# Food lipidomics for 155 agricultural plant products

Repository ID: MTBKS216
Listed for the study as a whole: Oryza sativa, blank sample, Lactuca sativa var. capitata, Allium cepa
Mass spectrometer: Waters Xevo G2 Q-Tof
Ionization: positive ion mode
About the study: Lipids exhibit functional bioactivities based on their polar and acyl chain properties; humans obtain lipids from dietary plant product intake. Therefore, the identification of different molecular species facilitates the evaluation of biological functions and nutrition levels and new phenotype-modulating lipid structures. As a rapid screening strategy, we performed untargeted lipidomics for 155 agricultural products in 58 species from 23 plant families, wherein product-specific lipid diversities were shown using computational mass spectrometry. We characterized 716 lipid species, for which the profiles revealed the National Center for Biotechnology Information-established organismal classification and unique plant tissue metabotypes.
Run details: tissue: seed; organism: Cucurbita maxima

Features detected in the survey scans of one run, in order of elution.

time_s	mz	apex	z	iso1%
698	988.9339	4.8e2	-	-
698	226.1943	3.8e2	-	-
698	688.4930	7.1e2	-	-
698	876.7818	6.9e2	-	-
698	1082.9936	4.1e2	-	-
698	1046.9502	3.0e2	-	-
698	444.4005	8.3e2	-	-
698	768.7128	6.7e2	-	-
698	128.1078	4.7e2	-	-
698	1009.9003	3.5e2	-	-
698	424.3580	3.0e2	-	-
698	782.7490	2.0e2	-	-
699	850.7829	8.5e2	-	-
699	450.3415	5.9e2	-	-
699	205.0887	2.5e2	-	-
699	392.2907	2.0e3	-	-
699	517.2985	1.6e3	-	-
699	195.1193	1.1e3	-	-
699	794.7175	8.8e2	-	-
699	823.7593	6.5e2	-	-
699	520.2926	5.3e2	-	-
699	413.2647	4.5e2	-	-
699	179.1273	3.6e2	-	-
699	821.7563	3.0e2	-	-
699	932.8396	2.2e2	-	-
699	876.8177	1.2e3	-	-
699	399.3463	1.1e3	-	-
699	1017.9404	6.5e2	-	-
699	1005.9841	5.5e2	-	-
699	612.5627	5.4e2	-	-
699	209.0755	5.0e2	-	-
699	1024.8607	4.8e2	-	-
699	695.4592	4.0e2	-	-
699	1023.8410	3.8e2	-	-
699	134.1175	3.0e2	-	-
699	429.3665	2.8e2	-	-
699	1069.9777	2.3e2	-	-
700	207.1610	4.5e2	-	-
700	171.1301	4.2e2	-	-
700	135.1020	4.1e2	-	-
700	1046.0076	3.6e2	-	-
700	125.1079	3.6e2	-	-
700	101.0607	3.5e2	-	-
700	690.4983	1.0e3	-	-
700	1030.9702	5.8e2	-	-
700	811.7523	5.6e2	-	-
700	485.4265	5.5e2	-	-
700	519.3102	5.2e2	-	-
700	862.7547	3.2e2	-	-
700	156.1397	3.1e2	-	-
700	985.8326	2.7e2	-	-
700	875.7959	1.0e3	-	-
700	878.8107	8.5e2	-	-
700	903.8075	8.0e2	-	-
700	834.7554	5.8e2	-	-
700	905.8404	4.7e2	-	-
700	235.1793	4.5e2	-	-
700	874.8172	3.3e2	-	-
700	107.0712	2.2e2	-	-
701	1004.9466	2.6e3	-	-
701	688.4836	1.2e3	-	-
701	902.8155	1.1e3	-	-
701	820.7375	8.2e2	-	-
701	167.0311	6.7e2	-	-
701	177.0556	4.2e2	-	-
701	837.7878	3.4e2	-	-
701	228.1956	2.3e3	-	-
701	190.9573	1.5e3	-	-
701	420.3193	1.5e3	1	19
701	901.8055	1.0e3	-	-
701	969.8646	4.2e2	-	-
701	135.1066	2.9e2	-	-
701	116.1064	2.7e2	-	-
701	877.7717	2.7e2	-	-
701	279.1603	1.6e3	-	-
701	690.5106	1.4e3	1	51
701	226.1828	8.7e2	-	-
701	449.3503	8.0e2	-	-
701	873.7713	7.7e2	-	-
701	836.7405	5.6e2	-	-
701	156.1117	5.2e2	-	-
701	864.7831	4.4e2	-	-
701	339.3419	3.1e2	-	-
701	486.4323	2.6e2	-	-
701	1028.9555	1.8e3	1	97
701	716.5125	8.6e2	-	-
701	371.3163	8.4e2	-	-
701	139.0511	6.8e2	-	-
701	1043.9336	6.8e2	-	-
701	689.5055	6.1e2	-	-
701	780.7005	5.9e2	-	-
701	1008.8875	4.8e2	-	-
701	441.2943	4.8e2	-	-
701	179.0691	4.7e2	-	-
701	572.5238	4.7e2	-	-
701	978.9263	4.5e2	-	-
701	413.2615	4.4e2	-	-
701	783.7151	3.7e2	-	-
701	795.7352	3.4e2	-	-
702	876.7970	1.6e3	-	-
